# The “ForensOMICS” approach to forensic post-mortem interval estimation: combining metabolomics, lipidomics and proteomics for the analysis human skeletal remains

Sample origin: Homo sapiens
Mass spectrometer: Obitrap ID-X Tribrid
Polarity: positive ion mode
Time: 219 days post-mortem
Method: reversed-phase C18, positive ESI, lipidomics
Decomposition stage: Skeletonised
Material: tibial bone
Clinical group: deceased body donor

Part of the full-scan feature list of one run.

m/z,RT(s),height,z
506.3924,246,2.3e5,-
761.5459,246,2.1e5,-
643.4383,246,2.0e5,-
707.5582,246,1.9e5,-
542.4244,246,1.8e5,-
695.4804,246,1.7e5,-
481.2839,247,1.7e5,-
710.4933,247,1.7e5,-
583.4096,249,2.8e5,-
977.6995,250,8.1e5,1
596.5088,250,7.6e5,1
466.4100,250,7.5e5,1
999.6812,250,6.6e5,1
706.5549,250,6.2e5,-
510.4360,250,6.0e5,1
1022.7569,250,5.9e5,1
597.4829,250,4.1e5,-
568.7342,250,4.0e5,-
636.4451,250,3.6e5,-
800.5594,250,3.5e5,-
563.7367,250,3.4e5,-
566.4983,250,3.2e5,1
598.4498,250,3.1e5,-
554.4619,250,2.9e5,-
616.9584,250,2.7e5,-
598.4181,250,2.5e5,-
436.3995,250,2.4e5,-
392.3738,250,2.3e5,-
994.7275,250,2.1e5,1
887.6085,250,2.1e5,-
514.3751,250,1.9e5,-
636.4957,250,1.9e5,1
773.6165,250,1.9e5,-
627.4363,250,1.9e5,-
572.9330,250,1.6e5,-
598.4869,250,3.8e5,-
1037.7717,250,2.4e5,1
624.9564,250,1.9e5,-
1006.6443,252,2.9e5,-
569.0685,252,2.8e5,-
665.5492,254,1.9e5,1
1036.6821,255,5.2e5,1
1013.6068,255,4.4e5,1
1005.6413,255,3.4e5,-
1050.6980,255,2.7e5,1
1062.6976,255,2.1e5,1
1027.6229,255,1.9e5,-
715.5336,255,7.9e5,-
1017.6403,255,3.6e5,1
642.4747,255,3.2e5,-
804.2620,256,5.1e5,1
510.0328,256,2.6e5,-
741.5491,259,5.8e5,1
552.4827,259,4.6e5,-
992.7437,259,4.0e5,-
682.9985,259,3.6e5,-
829.5818,259,3.3e5,1
596.2222,259,2.8e5,1
964.7124,259,2.7e5,-
792.6557,259,2.7e5,1
624.5421,259,2.4e5,-
666.1306,259,2.3e5,-
565.4569,259,2.0e5,-
596.5243,259,1.7e5,-
923.6357,259,1.7e5,-
465.3774,259,1.7e5,-
801.5522,259,2.8e5,1
525.0425,259,2.0e5,-
594.5084,264,6.1e5,1
364.3421,264,5.3e5,-
554.4618,264,5.1e5,1
727.0243,264,4.7e5,-
464.3733,264,4.6e5,-
466.3740,264,4.4e5,-
436.3632,264,4.1e5,-
539.3833,264,3.8e5,3
480.3890,264,3.3e5,-
392.3737,264,2.7e5,-
594.9456,264,2.3e5,-
642.5134,264,2.1e5,-
463.3423,264,2.1e5,-
666.4663,264,2.0e5,-
381.3406,264,1.7e5,-
372.2596,264,1.7e5,-
419.3158,266,3.2e5,-
508.4566,266,2.9e5,-
485.3583,267,2.1e5,-
1005.6404,269,3.3e5,-
534.3865,269,2.9e5,-
968.1639,269,1.7e5,-
656.4538,269,1.6e5,-
592.4188,270,4.8e5,-
673.4932,270,3.2e5,-
487.3603,270,2.9e5,-
761.5453,270,2.2e5,-
492.4047,270,1.8e5,-
1006.6445,271,1.7e5,-
453.7851,271,7.5e5,-
708.5108,271,6.8e5,-
427.8142,271,6.5e5,-
663.4544,271,4.2e5,-
573.8994,271,4.2e5,-
680.4782,271,3.8e5,-
521.7721,271,3.4e5,-
550.3472,274,6.3e5,1
992.7428,274,3.9e5,-
1124.8213,274,3.8e5,-
924.1383,274,3.5e5,-
697.6569,274,3.0e5,1
1052.7642,274,2.8e5,-
505.2900,274,2.6e5,1
464.4307,277,2.2e5,-
353.3890,277,1.6e5,-
590.4801,279,1.7e5,1
991.7143,280,1.8e5,-
502.4615,280,3.6e5,1
636.4452,280,2.4e5,-
651.7889,280,1.7e5,-
661.5264,281,2.7e5,1
509.6983,281,2.7e5,-
514.3756,281,1.7e5,2
524.4516,282,1.8e5,-
473.4099,282,2.5e5,-
1081.7994,285,2.6e5,-
471.3943,285,2.0e5,-
516.4770,285,5.5e5,1
1067.6747,285,5.5e5,1
1019.6762,285,4.9e5,1
1064.7332,285,4.0e5,1
1090.7502,285,3.1e5,1
1045.6915,285,3.1e5,1
1014.6965,285,1.9e5,-
400.4150,288,2.6e5,-
501.3396,288,1.8e5,-
590.4804,289,3.1e5,1
429.3186,289,2.3e5,-
537.4479,289,1.9e5,-
650.5119,289,1.8e5,-
487.3605,289,6.6e5,-
531.3862,289,6.4e5,-
536.5031,289,5.7e5,1
443.3349,289,5.7e5,-
575.4124,289,5.4e5,-
619.4382,289,4.3e5,-
473.3446,289,4.0e5,-
517.3707,289,3.8e5,-
516.4042,289,3.6e5,1
663.4624,289,3.6e5,-
707.4906,289,3.3e5,-
1129.8180,289,3.3e5,1
1125.8254,289,3.2e5,-
964.7120,289,2.9e5,-
778.6402,289,2.8e5,-
561.3966,289,2.6e5,-
708.4942,289,2.5e5,-
805.5705,289,2.4e5,-
546.4873,289,2.4e5,1
1013.6960,289,2.3e5,-
399.3083,289,2.2e5,-
1138.7507,289,2.1e5,1
522.4876,289,2.0e5,-
750.6086,289,2.0e5,-
752.5162,289,1.8e5,-
510.4877,289,1.7e5,-
472.4147,290,2.5e5,-
786.6225,290,2.3e5,-
691.5370,292,3.1e5,1
1115.6741,292,1.9e5,1
562.4009,293,4.4e5,-
517.3439,293,2.8e5,1
1089.6585,293,2.4e5,1
523.4717,294,1.6e5,-
736.5934,295,5.2e5,1
738.6087,295,4.8e5,1
719.5672,295,3.0e5,1
1093.6917,295,1.8e5,1
608.0968,295,1.6e5,-
431.3520,296,4.9e5,1
680.8057,296,1.7e5,-
388.2545,297,6.0e5,-
1034.6968,297,3.7e5,-
690.9956,297,3.3e5,-
713.0088,297,3.0e5,-
379.3616,297,3.0e5,-
524.4152,297,2.8e5,-
629.5022,297,2.8e5,-
554.4254,297,2.7e5,-
508.4356,297,2.3e5,-
594.9459,297,2.0e5,-
693.5502,297,2.0e5,-
461.3637,297,1.9e5,-
514.3913,297,1.9e5,-
931.6341,297,1.9e5,2
642.1109,297,1.8e5,-
859.1024,297,1.7e5,-
490.4619,297,1.7e5,-
365.3458,297,1.7e5,-
1052.7647,297,3.8e5,-
1059.7078,297,2.9e5,1
1055.6741,297,2.5e5,-
